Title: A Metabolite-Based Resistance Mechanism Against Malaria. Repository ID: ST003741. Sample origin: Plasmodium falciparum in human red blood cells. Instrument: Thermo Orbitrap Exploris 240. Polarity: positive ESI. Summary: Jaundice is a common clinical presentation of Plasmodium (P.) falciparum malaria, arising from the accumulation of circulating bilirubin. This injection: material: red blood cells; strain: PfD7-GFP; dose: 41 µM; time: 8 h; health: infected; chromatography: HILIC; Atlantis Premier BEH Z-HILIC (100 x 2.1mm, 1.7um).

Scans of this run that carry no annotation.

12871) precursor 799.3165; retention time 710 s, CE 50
101.9487,85 105.8660,84 109.1226,100 166.2134,92 191.9706,95 222.8155,91 255.2607,83 260.8575,85 331.3815,87 350.8488,86 382.3495,84 396.1711,90 416.7406,91 440.7281,87 451.4776,85 478.1335,87 555.1876,85 562.2784,84 578.2267,84 653.2818,86 678.3328,98 710.7972,88

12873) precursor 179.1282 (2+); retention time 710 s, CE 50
56.0495,4 58.0652,9 59.0729,9 60.0809,10 67.0542,26 70.0651,40 84.0807,100 85.0646,15 92.0782,20 96.0807,10 97.0888,6 124.0756,11 141.1025,4 142.0869,6 147.6126,27 152.0707,28 169.0974,10 179.1284,50 183.1494,15 228.1708,39 229.1539,28 340.2232,13

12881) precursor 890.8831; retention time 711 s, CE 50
411.4264,76 847.2363,100

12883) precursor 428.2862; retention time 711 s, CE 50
68.0710,28 70.0651,100 84.0810,41 136.0622,54 136.9311,64 166.0016,29 272.9697,88 428.2896,45

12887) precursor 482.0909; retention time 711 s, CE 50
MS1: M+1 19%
55.3576,85 56.3330,95 96.2086,88 105.0005,81 239.7270,100

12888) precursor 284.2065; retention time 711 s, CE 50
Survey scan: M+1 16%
80.4433,89 83.2136,93 96.7521,92 166.5080,88 271.8487,100

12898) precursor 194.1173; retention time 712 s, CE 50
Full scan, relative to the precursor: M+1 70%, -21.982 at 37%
58.0650,14 101.9084,12 107.0495,16 135.0443,100 194.1178,44

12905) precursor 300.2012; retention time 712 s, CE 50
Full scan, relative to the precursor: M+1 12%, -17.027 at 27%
52.4446,100 54.0615,87 59.3779,79 59.9837,75 61.2970,78 87.4448,84 94.5998,94 98.5331,82 127.1878,82 131.6689,81 171.1077,90

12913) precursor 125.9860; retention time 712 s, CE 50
57.9943,40 84.9596,43 108.0443,100

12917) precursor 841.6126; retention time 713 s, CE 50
1215.6714,81 3220.2451,100 3672.0269,84

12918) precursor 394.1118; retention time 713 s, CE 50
53.1982,100 72.1467,84 102.2529,88 123.5353,75 142.1741,88 301.5942,86

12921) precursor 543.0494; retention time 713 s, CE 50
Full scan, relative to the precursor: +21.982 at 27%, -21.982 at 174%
60.6155,51 72.3914,53 77.7159,60 85.9607,60 94.6228,64 94.8079,56 202.3781,68 228.4334,100 243.9881,64 253.3296,68 477.8208,62

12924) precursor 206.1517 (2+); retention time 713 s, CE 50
58.0651,26 59.0727,2 60.0807,7 63.8663,2 63.9622,2 67.0541,2 70.0651,17 78.0230,1 84.0807,32 98.0964,2 128.1071,2 133.2826,2 138.0915,2 143.1541,2 171.6362,2 183.1486,3 184.1575,5 195.1493,2 206.1518,100 241.1544,10 296.2758,2 336.1828,2

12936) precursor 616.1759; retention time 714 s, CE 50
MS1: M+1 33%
483.1303,30 497.1445,43 498.1540,32 557.1638,81 612.7395,24 616.1790,100

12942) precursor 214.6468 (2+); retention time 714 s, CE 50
58.6675,23 62.8698,23 67.0545,28 84.0809,100 90.0555,30 124.0346,24 135.4420,24 147.6126,35 201.4222,28 228.1712,29 294.2190,41 357.2494,29 398.2001,24

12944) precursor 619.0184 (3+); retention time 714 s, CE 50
438.1084,98 546.7293,100

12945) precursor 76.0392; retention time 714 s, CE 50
42.0815,46 45.2623,41 47.6288,43 47.6563,48 55.4547,40 62.3057,41 67.5024,46 69.4205,45 76.0395,100

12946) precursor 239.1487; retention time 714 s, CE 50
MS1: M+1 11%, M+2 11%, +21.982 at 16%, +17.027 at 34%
70.0651,57 89.0597,100 109.9250,48 138.8938,36

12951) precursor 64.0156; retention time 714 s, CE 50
40.0700,68 40.3428,63 40.8482,67 41.8742,63 43.7571,64 43.9058,52 44.0947,64 44.3643,61 45.5880,66 47.3367,70 49.6519,62 51.5979,61 52.4713,67 53.0138,68 53.2280,62 54.1869,66 60.2413,100

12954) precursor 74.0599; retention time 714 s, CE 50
46.0651,100 74.0602,10

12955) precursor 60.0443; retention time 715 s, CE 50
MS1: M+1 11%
42.0338,3 43.0178,37 60.0444,100

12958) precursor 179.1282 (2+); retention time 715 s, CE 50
58.0651,7 59.0730,8 60.0806,13 67.0541,19 70.0651,46 84.0807,100 85.0645,13 92.0782,14 96.0806,5 97.0886,7 112.1072,3 124.0759,10 142.0865,6 147.6125,22 152.0709,23 169.0976,10 179.1287,39 183.1495,15 228.1711,34 229.1543,30 229.1790,3 340.2238,13

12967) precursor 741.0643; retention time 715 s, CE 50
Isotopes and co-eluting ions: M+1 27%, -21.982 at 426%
108.0567,31 124.9373,40 142.9481,74 181.0098,79 256.9790,52 393.0183,100

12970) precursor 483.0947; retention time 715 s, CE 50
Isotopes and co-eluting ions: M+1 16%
53.5920,97 61.9118,85 86.6581,86 95.2490,100 117.5596,81 139.3583,78 175.5144,92 214.2139,80

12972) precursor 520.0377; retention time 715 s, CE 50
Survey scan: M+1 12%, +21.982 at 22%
79.0470,32 144.9221,29 149.0539,33 272.9695,100

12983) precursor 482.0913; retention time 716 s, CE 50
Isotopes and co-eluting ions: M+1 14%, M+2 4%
87.0068,37 128.9869,44 137.0453,100 407.8792,46

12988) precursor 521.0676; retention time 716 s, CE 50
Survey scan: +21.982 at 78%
108.0537,85 117.1261,80 198.8982,77 342.0110,100 345.6788,82 394.9602,87

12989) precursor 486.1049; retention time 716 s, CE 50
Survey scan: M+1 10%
56.2255,86 85.6204,99 148.5466,86 269.1570,100

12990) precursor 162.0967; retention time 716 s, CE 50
80.9920,8 87.0737,13 115.0881,100 116.0794,9 157.0495,10 162.0985,11

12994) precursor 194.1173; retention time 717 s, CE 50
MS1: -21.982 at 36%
58.0651,37 107.0493,26 135.0440,100 194.1181,82

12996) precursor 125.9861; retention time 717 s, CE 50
59.9604,41 84.9597,100 108.0447,87

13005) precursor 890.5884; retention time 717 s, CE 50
890.6609,81 1017.5322,89 1961.9696,77 3143.4761,78 5847.5815,100

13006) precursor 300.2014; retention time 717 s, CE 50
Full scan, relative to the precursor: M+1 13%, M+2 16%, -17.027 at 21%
80.4972,95 81.8832,89 93.6184,98 94.1611,100 95.2135,85 98.1864,89 178.7894,90

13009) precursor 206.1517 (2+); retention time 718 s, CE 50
58.0651,26 60.0807,11 70.0651,15 79.7630,2 83.3731,2 84.0807,31 118.9569,2 128.1065,3 138.0913,3 157.9123,2 184.1570,8 206.1519,100 241.1552,11 306.4097,2

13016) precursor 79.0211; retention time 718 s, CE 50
44.8456,11 79.0211,100

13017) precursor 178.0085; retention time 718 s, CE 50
46.9018,94 50.9387,86 61.6679,86 97.0698,94 99.2486,100

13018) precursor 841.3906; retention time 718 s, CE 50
429.0711,79 531.8973,100

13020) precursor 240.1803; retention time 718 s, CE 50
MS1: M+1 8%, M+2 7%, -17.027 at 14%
64.0623,73 76.6964,82 91.4641,71 179.1500,100 184.2813,74 228.4280,93

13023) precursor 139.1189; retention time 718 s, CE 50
69.0350,35 92.1103,100 97.0759,42 98.0966,58 111.0919,69 121.0397,48 124.0991,47 134.0729,33

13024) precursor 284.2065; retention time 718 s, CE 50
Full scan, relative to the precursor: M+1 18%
50.3929,98 65.1488,81 79.8883,100 150.6482,89 181.2390,87 230.1624,92 254.8094,100 256.4586,95

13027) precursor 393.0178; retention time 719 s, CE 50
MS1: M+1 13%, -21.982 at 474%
54.9308,35 71.0629,34 124.9380,47 142.9485,100 159.0278,41 181.0100,73 239.9702,31 256.9793,43 322.2527,57

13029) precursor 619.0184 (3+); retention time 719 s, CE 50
155.0447,100 322.7057,85 340.2389,79

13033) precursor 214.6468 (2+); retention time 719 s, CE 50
50.5703,100 77.5314,100

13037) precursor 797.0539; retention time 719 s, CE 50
1340.4104,87 4785.6006,100

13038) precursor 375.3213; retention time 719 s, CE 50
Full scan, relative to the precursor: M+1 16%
94.4266,87 134.9092,100 193.1886,82 260.4537,85 328.8837,86

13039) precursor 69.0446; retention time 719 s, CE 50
46.0126,19 69.0447,100

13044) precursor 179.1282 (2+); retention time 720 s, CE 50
58.0651,14 60.0807,16 64.0062,9 67.0544,20 70.0648,41 74.9984,9 84.0807,100 85.0649,23 92.0786,32 111.8410,9 147.6121,16 152.0704,29 179.1283,22 183.1486,18 190.2162,9 191.3591,9 213.8286,11 228.1709,41 229.1542,23 340.2236,14

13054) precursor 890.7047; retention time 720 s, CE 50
654.3616,100

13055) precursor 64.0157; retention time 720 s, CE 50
41.0216,90 46.1546,94 46.2949,100 47.1755,98

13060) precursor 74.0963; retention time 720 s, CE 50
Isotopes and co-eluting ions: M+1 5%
46.0651,11 74.0964,100

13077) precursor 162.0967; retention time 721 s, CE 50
86.0662,3 87.0738,13 98.0615,8 100.0770,9 115.0880,100 162.0970,19

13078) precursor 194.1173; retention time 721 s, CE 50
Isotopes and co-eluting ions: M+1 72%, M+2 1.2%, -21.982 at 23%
58.0651,25 107.0493,21 135.0441,100 194.1176,46

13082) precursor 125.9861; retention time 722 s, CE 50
84.9597,75 108.0446,100 111.0532,49

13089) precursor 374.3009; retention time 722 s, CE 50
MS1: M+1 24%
61.6098,79 72.4326,86 88.0586,78 158.4065,100 175.2833,84

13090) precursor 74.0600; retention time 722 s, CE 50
46.0651,100 74.0600,4

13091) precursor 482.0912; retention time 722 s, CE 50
51.2551,85 54.6837,79 63.0645,97 73.7438,77 81.7865,100 97.4684,90 109.7330,86 125.2492,77

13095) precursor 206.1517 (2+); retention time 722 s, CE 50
58.0651,44 60.0809,13 66.6904,3 67.0104,4 70.0652,19 80.7412,4 82.6904,3 84.0808,42 98.0788,4 126.8258,4 128.1069,3 138.0906,5 169.6937,3 183.1496,8 183.6239,4 184.1571,5 206.1519,100 241.1554,18

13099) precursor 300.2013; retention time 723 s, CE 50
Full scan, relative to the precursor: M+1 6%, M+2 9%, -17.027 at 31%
77.7809,100 214.6591,85

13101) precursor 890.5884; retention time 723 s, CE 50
494.4991,85 654.3582,100 727.0093,87

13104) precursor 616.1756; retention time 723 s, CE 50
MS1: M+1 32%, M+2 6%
260.1706,22 286.9828,17 364.6656,17 483.1400,26 497.1454,49 498.1471,100 557.1635,78 616.1769,97
